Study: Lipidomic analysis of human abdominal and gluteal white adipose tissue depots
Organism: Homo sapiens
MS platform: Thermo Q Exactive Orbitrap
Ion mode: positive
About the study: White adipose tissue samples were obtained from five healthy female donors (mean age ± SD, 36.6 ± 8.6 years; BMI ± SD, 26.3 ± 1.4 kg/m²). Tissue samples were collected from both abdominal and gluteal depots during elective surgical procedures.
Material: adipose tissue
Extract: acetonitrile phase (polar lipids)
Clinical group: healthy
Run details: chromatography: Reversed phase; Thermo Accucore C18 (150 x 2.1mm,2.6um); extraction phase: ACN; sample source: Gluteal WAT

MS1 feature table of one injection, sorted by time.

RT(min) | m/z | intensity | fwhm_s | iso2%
12.90 | 823.7576 | 7.5e4 | 27 | -
12.94 | 858.5212 | 3.2e5 | 13 | -
12.94 | 849.6074 | 2.5e5 | 16 | -
12.94 | 609.5937 | 1.7e5 | 11 | -
12.94 | 603.4968 | 1.7e5 | 11 | -
12.94 | 797.5888 | 1.6e5 | 11 | -
12.94 | 738.6239 | 1.5e5 | 29 | -
12.94 | 566.5516 | 1.4e5 | 11 | -
12.94 | 945.7107 | 1.4e5 | 21 | -
12.94 | 712.6100 | 1.2e5 | 92 | -
12.94 | 553.3911 | 9.2e4 | 57 | -
12.94 | 521.6580 | 8.2e4 | 21 | -
12.94 | 429.3731 | 7.0e4 | 24 | -
12.94 | 363.2282 | 6.6e4 | 48 | -
12.99 | 875.6235 | 2.8e5 | 19 | -
12.99 | 314.2776 | 6.1e4 | 27 | -
13.03 | 918.6960 | 5.7e5 | 11 | -
13.03 | 790.6542 | 1.5e5 | 16 | -
13.03 | 720.5540 | 1.2e5 | 11 | -
13.03 | 408.2308 | 9.5e4 | 360 | -
13.07 | 714.5890 | 1.8e5 | 16 | -
13.07 | 619.4920 | 1.3e5 | 40 | -
13.07 | 734.6061 | 8.3e4 | 13 | -
13.12 | 475.4155 | 3.8e5 | 13 | -
13.12 | 614.5361 | 1.3e5 | 46 | -
13.12 | 531.4779 | 1.3e5 | 11 | -
13.12 | 426.8427 | 9.4e4 | 400 | -
13.16 | 776.6172 | 3.3e5 | 24 | 37
13.16 | 419.3525 | 1.6e5 | 11 | -
13.16 | 1134.7898 | 1.4e5 | 11 | -
13.21 | 831.6963 | 2.3e5 | 19 | -
13.21 | 802.5735 | 1.9e5 | 11 | -
13.21 | 521.9932 | 7.5e4 | 130 | -
13.21 | 560.5224 | 6.1e4 | 30 | -
13.21 | 475.3108 | 5.6e4 | 24 | -
13.25 | 385.2351 | 6.8e4 | 37 | -
13.30 | 825.6879 | 2.3e5 | 30 | -
13.30 | 385.2105 | 1.3e5 | 408 | -
13.30 | 290.8671 | 1.0e5 | 465 | -
13.30 | 480.8417 | 5.5e4 | 22 | -
13.34 | 840.6490 | 9.9e4 | 16 | -
13.34 | 850.6710 | 8.1e4 | 24 | -
13.34 | 385.8738 | 7.2e4 | 73 | -
13.34 | 358.1512 | 6.7e4 | 41 | -
13.34 | 306.8523 | 5.7e4 | 49 | -
13.39 | 986.7231 | 5.3e5 | 14 | -
13.39 | 358.8546 | 9.6e4 | 416 | -
13.39 | 816.5705 | 8.4e4 | 491 | -
13.39 | 822.6410 | 7.8e4 | 11 | -
13.39 | 315.2537 | 6.7e4 | 24 | -
13.39 | 878.7441 | 6.2e4 | 22 | -
13.43 | 846.6237 | 3.7e5 | 19 | -
13.43 | 756.5920 | 2.2e5 | 46 | -
13.43 | 868.6057 | 1.2e5 | 11 | -
13.43 | 427.8476 | 6.5e4 | 11 | -
13.48 | 802.6335 | 4.1e5 | 22 | -
13.48 | 300.8959 | 2.5e5 | 502 | -
13.48 | 368.8834 | 1.7e5 | 430 | -
13.48 | 424.8980 | 8.7e4 | 355 | -
13.52 | 603.5229 | 4.3e5 | 14 | -
13.52 | 596.6108 | 1.8e5 | 14 | -
13.52 | 698.5940 | 1.5e5 | 95 | -
13.52 | 818.1904 | 1.4e5 | 16 | -
13.52 | 819.1911 | 1.3e5 | 16 | -
13.52 | 756.6361 | 1.1e5 | 38 | -
13.52 | 504.8611 | 9.6e4 | 416 | -
13.52 | 614.8198 | 7.4e4 | 27 | -
13.52 | 342.8694 | 7.0e4 | 57 | -
13.52 | 637.9713 | 6.3e4 | 54 | -
13.52 | 373.2958 | 6.2e4 | 22 | -
13.57 | 339.2899 | 1.6e5 | 30 | -
13.57 | 762.6555 | 1.1e5 | 16 | -
13.57 | 521.6587 | 7.8e4 | 30 | -
13.62 | 1108.7752 | 5.3e5 | 14 | -
13.62 | 1130.7570 | 2.3e5 | 14 | -
13.62 | 667.5292 | 1.8e5 | 11 | -
13.62 | 662.5735 | 1.7e5 | 11 | -
13.62 | 356.9101 | 7.0e4 | 208 | -
13.66 | 780.5919 | 5.6e5 | 14 | -
13.66 | 962.7233 | 2.6e5 | 14 | -
13.66 | 577.5203 | 1.4e5 | 14 | -
13.66 | 805.6810 | 1.3e5 | 19 | -
13.66 | 729.5216 | 9.8e4 | 355 | -
13.66 | 505.3911 | 7.0e4 | 105 | -
13.66 | 553.3918 | 6.9e4 | 27 | -
13.66 | 513.4202 | 6.6e4 | 81 | -
13.66 | 372.0667 | 6.3e4 | 67 | -
13.66 | 453.8624 | 5.8e4 | 24 | -
13.71 | 821.6525 | 5.0e5 | 27 | -
13.71 | 795.6388 | 4.1e5 | 19 | -
13.71 | 774.5413 | 4.0e5 | 16 | -
13.71 | 824.6556 | 1.2e5 | 35 | -
13.71 | 842.5278 | 1.1e5 | 11 | -
13.71 | 889.6402 | 8.6e4 | 14 | -
13.71 | 371.3276 | 6.8e4 | 237 | -
13.71 | 359.2055 | 6.7e4 | 70 | -
13.71 | 360.1511 | 6.2e4 | 92 | -
13.75 | 436.8718 | 1.5e5 | 454 | -
13.75 | 826.6674 | 8.9e4 | 16 | -
13.75 | 551.5044 | 7.4e4 | 127 | -
13.75 | 682.3652 | 6.9e4 | 73 | -
13.75 | 375.3227 | 6.9e4 | 57 | -
13.75 | 340.9321 | 6.0e4 | 24 | -
13.80 | 591.4975 | 3.4e5 | 13 | -
13.80 | 654.5689 | 2.3e5 | 54 | -
13.80 | 659.5244 | 1.3e5 | 16 | -
13.80 | 464.8956 | 6.1e4 | 51 | -
13.84 | 628.5527 | 5.0e5 | 27 | -
13.84 | 633.5084 | 3.2e5 | 22 | -
13.84 | 775.6397 | 1.8e5 | 19 | -
13.84 | 704.5550 | 1.1e5 | 27 | -
13.84 | 709.8267 | 7.1e4 | 68 | -
13.84 | 649.4823 | 6.3e4 | 11 | -
13.89 | 996.3118 | 3.0e5 | 11 | -
13.89 | 774.6329 | 2.1e5 | 21 | -
13.89 | 659.4831 | 8.8e4 | 40 | -
13.89 | 374.0638 | 6.3e4 | 49 | -
13.93 | 748.6224 | 3.4e5 | 21 | -
13.93 | 903.6558 | 2.8e5 | 21 | -
13.93 | 757.5954 | 1.2e5 | 43 | -
13.93 | 971.6454 | 1.1e5 | 16 | -
13.93 | 839.6828 | 8.3e4 | 11 | -
13.93 | 657.5875 | 6.5e4 | 29 | -
13.98 | 813.6087 | 9.2e4 | 24 | -
13.98 | 796.6220 | 8.7e4 | 24 | -
13.98 | 572.8489 | 7.3e4 | 234 | -
13.98 | 459.3034 | 6.3e4 | 49 | -
13.98 | 497.4254 | 5.6e4 | 54 | -
13.98 | 838.8394 | 5.3e4 | 24 | -
14.02 | 946.7238 | 3.2e5 | 13 | -
14.02 | 646.6150 | 2.9e5 | 11 | -
14.02 | 726.6251 | 9.6e4 | 119 | -
14.07 | 970.7287 | 4.1e5 | 13 | -
14.07 | 668.5973 | 2.5e5 | 11 | -
14.11 | 797.6275 | 2.7e5 | 24 | -
14.11 | 920.7129 | 2.1e5 | 11 | -
14.16 | 816.6489 | 3.7e5 | 30 | 18
14.16 | 792.6726 | 1.8e5 | 24 | -
14.16 | 411.1199 | 5.9e4 | 76 | -
14.16 | 439.8731 | 5.4e4 | 19 | -
14.24 | 766.6569 | 2.2e5 | 21 | -
14.24 | 1122.7902 | 1.7e5 | 11 | -
14.24 | 521.6585 | 7.2e4 | 49 | -
14.24 | 725.4698 | 6.0e4 | 32 | -
14.33 | 774.6039 | 1.8e5 | 21 | -
14.33 | 849.6825 | 1.0e5 | 27 | -
14.33 | 457.2742 | 6.5e4 | 59 | -
14.38 | 894.6304 | 1.6e5 | 19 | -
14.38 | 1013.6144 | 1.4e5 | 19 | -
14.38 | 740.6412 | 1.3e5 | 29 | -
14.38 | 791.6364 | 1.1e5 | 22 | -
14.38 | 681.4211 | 1.1e5 | 16 | -
14.38 | 825.6253 | 1.0e5 | 16 | -
14.38 | 813.7649 | 8.7e4 | 11 | -
14.38 | 1081.6045 | 7.4e4 | 11 | -
14.38 | 314.2777 | 6.7e4 | 67 | -
14.38 | 293.1734 | 5.8e4 | 19 | -
14.38 | 356.3893 | 5.7e4 | 24 | -
14.42 | 945.6268 | 2.4e5 | 19 | -
14.42 | 647.5177 | 1.7e5 | 11 | -
14.42 | 772.5447 | 1.5e5 | 499 | -
14.42 | 867.6102 | 1.5e5 | 19 | -
14.42 | 839.6784 | 9.9e4 | 19 | -
14.42 | 971.6445 | 9.5e4 | 13 | -
14.42 | 680.5833 | 8.2e4 | 35 | -
14.42 | 294.2410 | 7.6e4 | 48 | -
14.42 | 376.2703 | 7.0e4 | 162 | -
14.42 | 432.3330 | 6.9e4 | 159 | -
14.42 | 453.3986 | 6.0e4 | 19 | -
14.42 | 475.3110 | 6.0e4 | 32 | -
14.47 | 620.5995 | 2.9e5 | 11 | -
14.47 | 400.1823 | 7.2e4 | 92 | -
14.47 | 817.7042 | 6.0e4 | 13 | -
14.47 | 363.2531 | 6.0e4 | 22 | -
14.56 | 724.9679 | 7.8e4 | 269 | -
14.56 | 446.3487 | 6.1e4 | 73 | -
14.60 | 787.5427 | 2.6e5 | 13 | -
14.60 | 765.5581 | 2.1e5 | 13 | -
14.60 | 260.9930 | 1.4e5 | 11 | -
14.60 | 373.2957 | 5.3e4 | 13 | -
14.65 | 784.6682 | 3.6e5 | 13 | -
14.65 | 806.6497 | 2.6e5 | 13 | -
14.69 | 550.4182 | 5.3e4 | 46 | -
14.74 | 964.7400 | 1.6e5 | 11 | -
14.74 | 459.3032 | 5.8e4 | 59 | -
14.78 | 893.8008 | 5.8e4 | 27 | -
14.83 | 385.8737 | 7.3e4 | 89 | -
14.83 | 317.8861 | 6.3e4 | 68 | -
14.87 | 1136.8063 | 3.0e5 | 14 | -
14.87 | 1158.7879 | 1.3e5 | 11 | -
14.87 | 494.8311 | 7.5e4 | 167 | -
14.87 | 615.4877 | 6.0e4 | 30 | -
14.92 | 317.1156 | 9.1e4 | 832 | -
14.97 | 372.0667 | 7.1e4 | 236 | -
15.01 | 508.5465 | 9.6e4 | 11 | -
15.05 | 758.6074 | 1.5e5 | 22 | -
15.05 | 791.6917 | 8.4e4 | 13 | -
15.05 | 553.4609 | 6.3e4 | 57 | -
15.05 | 725.4697 | 5.9e4 | 32 | -
15.10 | 638.6573 | 4.8e5 | 13 | -
